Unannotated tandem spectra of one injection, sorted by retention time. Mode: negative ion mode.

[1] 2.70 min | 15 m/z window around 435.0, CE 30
[
227.07 | 100
146.96 | 28
174.96 | 26
228.07 | 19
382.86 | 12
404.83 | 10
318.48 | 9
71.18 | 8
97.37 | 8
208.88 | 8
148.32 | 7
190.50 | 7
94.92 | 7
108.24 | 7
]

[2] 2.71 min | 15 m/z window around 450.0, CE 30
[
146.96 | 100
384.86 | 79
174.95 | 70
319.61 | 64
312.88 | 61
185.47 | 57
94.72 | 54
65.06 | 53
72.50 | 48
71.51 | 48
]

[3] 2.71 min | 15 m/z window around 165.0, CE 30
[
68.99 | 100
118.96 | 18
132.98 | 16
130.98 | 10
102.99 | 9
146.96 | 7
104.99 | 6
154.95 | 5
]

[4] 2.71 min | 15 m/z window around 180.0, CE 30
[
146.96 | 100
118.96 | 58
154.95 | 28
168.95 | 12
178.93 | 9
150.94 | 8
168.96 | 8
174.95 | 6
]

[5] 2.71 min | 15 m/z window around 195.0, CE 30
[
135.01 | 100
164.94 | 85
148.96 | 83
153.02 | 72
91.02 | 58
168.95 | 56
195.03 | 56
178.93 | 52
176.96 | 49
178.95 | 44
168.96 | 43
160.98 | 42
150.94 | 41
162.98 | 40
]

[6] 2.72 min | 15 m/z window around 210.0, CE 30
[
180.96 | 100
181.97 | 20
176.96 | 19
182.96 | 19
152.97 | 16
178.95 | 12
164.94 | 10
162.95 | 10
118.96 | 9
181.05 | 9
144.01 | 9
148.96 | 8
204.03 | 8
134.96 | 8
]

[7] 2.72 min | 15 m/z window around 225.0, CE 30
[
196.94 | 100
178.93 | 32
176.96 | 27
192.93 | 22
204.95 | 21
118.96 | 18
164.94 | 14
224.94 | 11
102.99 | 10
178.95 | 9
168.95 | 8
74.99 | 8
146.96 | 7
104.99 | 6
]

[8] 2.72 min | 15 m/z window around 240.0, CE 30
[
204.95 | 100
102.99 | 74
192.93 | 66
118.96 | 65
176.96 | 63
146.96 | 53
218.97 | 52
130.98 | 51
206.95 | 47
132.98 | 41
196.94 | 40
220.93 | 33
178.95 | 29
190.97 | 27
]

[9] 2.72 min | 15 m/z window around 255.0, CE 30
[
146.96 | 100
220.93 | 50
118.96 | 49
232.95 | 46
102.99 | 44
174.95 | 41
130.98 | 38
192.93 | 29
204.95 | 28
132.98 | 21
210.90 | 17
248.92 | 16
176.96 | 14
206.95 | 13
]

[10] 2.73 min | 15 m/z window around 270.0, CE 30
[
146.96 | 100
174.95 | 45
118.96 | 38
220.93 | 26
248.92 | 26
132.98 | 16
192.93 | 16
130.98 | 10
234.95 | 7
160.98 | 6
102.99 | 5
206.95 | 4
222.93 | 4
104.98 | 4
]

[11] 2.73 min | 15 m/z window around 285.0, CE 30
[
146.96 | 100
174.96 | 65
130.98 | 31
109.03 | 27
132.98 | 21
118.96 | 20
123.04 | 17
158.98 | 17
250.92 | 16
125.02 | 15
245.08 | 14
220.93 | 13
262.94 | 13
160.98 | 12
]

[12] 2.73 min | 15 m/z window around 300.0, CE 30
[
146.96 | 100
174.95 | 68
278.92 | 29
250.92 | 18
118.97 | 17
299.10 | 15
183.01 | 11
148.96 | 9
220.93 | 9
120.96 | 6
266.93 | 6
222.93 | 5
264.94 | 5
282.90 | 4
]

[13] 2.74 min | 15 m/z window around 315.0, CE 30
[
313.11 | 100
183.01 | 64
278.92 | 40
135.01 | 37
306.91 | 36
280.92 | 26
262.94 | 25
236.91 | 25
153.02 | 25
179.03 | 24
250.93 | 23
266.90 | 21
146.96 | 20
294.90 | 20
]

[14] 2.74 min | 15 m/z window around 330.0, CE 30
[
68.99 | 100
278.92 | 45
166.99 | 44
306.91 | 35
308.91 | 19
294.90 | 17
280.92 | 17
250.92 | 15
322.89 | 13
266.90 | 13
262.94 | 12
183.01 | 11
327.13 | 11
146.96 | 10
]

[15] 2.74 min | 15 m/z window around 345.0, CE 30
[
278.92 | 100
306.91 | 84
250.92 | 82
290.94 | 67
334.91 | 66
262.94 | 63
341.14 | 62
322.89 | 60
146.96 | 59
294.90 | 55
266.90 | 46
292.94 | 44
183.01 | 43
264.94 | 42
]

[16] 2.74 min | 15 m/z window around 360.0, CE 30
[
278.92 | 100
306.91 | 78
334.91 | 74
146.96 | 69
204.95 | 66
193.10 | 51
250.92 | 40
266.90 | 33
206.95 | 33
350.89 | 33
326.87 | 32
294.90 | 32
335.91 | 27
322.89 | 26
]

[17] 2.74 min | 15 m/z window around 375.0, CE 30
[
146.96 | 100
294.90 | 84
322.89 | 78
218.99 | 74
266.90 | 64
350.89 | 57
174.96 | 37
82.96 | 36
338.89 | 34
278.92 | 33
220.93 | 31
282.95 | 29
311.97 | 27
192.93 | 27
]

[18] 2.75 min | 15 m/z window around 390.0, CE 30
[
227.07 | 100
146.96 | 57
174.95 | 47
232.95 | 26
130.98 | 23
185.06 | 22
294.90 | 19
204.95 | 17
228.07 | 17
322.89 | 15
102.99 | 14
350.88 | 13
118.97 | 12
382.86 | 12
]

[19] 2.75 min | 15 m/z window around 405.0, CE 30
[
193.10 | 100
146.96 | 66
174.95 | 44
150.06 | 27
118.97 | 21
122.06 | 20
194.10 | 14
276.92 | 13
152.07 | 13
151.06 | 13
382.86 | 13
148.96 | 10
220.93 | 10
163.09 | 9
]

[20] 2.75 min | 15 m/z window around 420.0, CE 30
[
146.96 | 100
174.95 | 56
366.88 | 24
91.76 | 24
148.96 | 16
402.84 | 15
120.96 | 15
356.90 | 14
384.86 | 14
304.92 | 14
266.91 | 13
391.09 | 13
348.09 | 13
130.98 | 13
]

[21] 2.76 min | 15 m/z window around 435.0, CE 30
[
146.96 | 100
174.96 | 60
227.07 | 53
118.96 | 26
304.91 | 23
382.86 | 23
352.89 | 21
400.84 | 21
186.09 | 17
253.87 | 16
107.79 | 16
50.93 | 16
136.61 | 15
89.37 | 15
]

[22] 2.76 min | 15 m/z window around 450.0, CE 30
[
146.96 | 100
384.86 | 93
91.76 | 92
446.81 | 86
356.79 | 71
121.33 | 69
55.52 | 68
101.06 | 63
159.78 | 62
73.18 | 60
60.72 | 59
59.50 | 56
51.16 | 52
53.42 | 48
]

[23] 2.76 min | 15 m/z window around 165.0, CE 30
[
68.99 | 100
132.98 | 8
118.96 | 8
102.99 | 4
130.98 | 4
]

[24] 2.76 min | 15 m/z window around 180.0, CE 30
[
146.96 | 100
118.96 | 60
154.95 | 28
168.95 | 12
150.94 | 10
178.93 | 10
174.95 | 8
168.96 | 7
]

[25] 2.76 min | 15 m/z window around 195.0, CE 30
[
135.01 | 100
153.02 | 81
164.94 | 78
195.03 | 64
168.95 | 59
91.02 | 56
148.96 | 54
178.93 | 52
168.96 | 49
176.96 | 45
178.95 | 44
150.94 | 43
74.99 | 39
90.97 | 37
]

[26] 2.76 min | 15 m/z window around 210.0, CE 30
[
180.96 | 100
181.97 | 21
176.96 | 20
182.96 | 18
152.97 | 15
164.94 | 13
178.95 | 12
181.05 | 10
118.96 | 10
162.95 | 10
134.96 | 9
144.01 | 8
148.96 | 8
204.03 | 8
]

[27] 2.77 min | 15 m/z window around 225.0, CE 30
[
196.94 | 100
178.93 | 30
176.96 | 25
192.93 | 19
204.95 | 19
118.96 | 16
102.99 | 12
146.96 | 10
164.94 | 9
224.94 | 9
190.97 | 8
178.95 | 8
74.99 | 7
198.94 | 6
]

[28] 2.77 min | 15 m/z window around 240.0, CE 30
[
204.95 | 100
102.99 | 60
192.93 | 54
118.96 | 53
176.96 | 50
218.97 | 48
146.96 | 46
130.98 | 45
206.95 | 40
196.94 | 38
132.98 | 29
178.95 | 27
190.97 | 26
220.93 | 26
]

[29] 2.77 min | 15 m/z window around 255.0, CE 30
[
146.96 | 100
220.93 | 57
118.96 | 56
102.99 | 49
232.95 | 44
174.95 | 43
130.98 | 43
192.93 | 29
204.95 | 28
132.98 | 27
248.92 | 19
210.90 | 16
206.95 | 16
164.94 | 13
]

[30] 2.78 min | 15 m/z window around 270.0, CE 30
[
146.96 | 100
174.96 | 48
118.96 | 36
220.93 | 25
248.92 | 22
192.93 | 14
132.98 | 13
130.98 | 9
234.95 | 7
160.98 | 5
102.99 | 5
104.98 | 5
206.95 | 4
120.96 | 4
]

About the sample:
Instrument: Thermo Q Exactive Orbitrap
Study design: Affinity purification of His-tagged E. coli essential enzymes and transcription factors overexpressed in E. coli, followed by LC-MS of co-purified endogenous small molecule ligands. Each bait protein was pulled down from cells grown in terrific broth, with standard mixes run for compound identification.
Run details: material: small molecule standard mixes; method: negative ion mode, C18 reversed phase; run type: standard; sample source: standards (STD); pulldowngroup: standards
Data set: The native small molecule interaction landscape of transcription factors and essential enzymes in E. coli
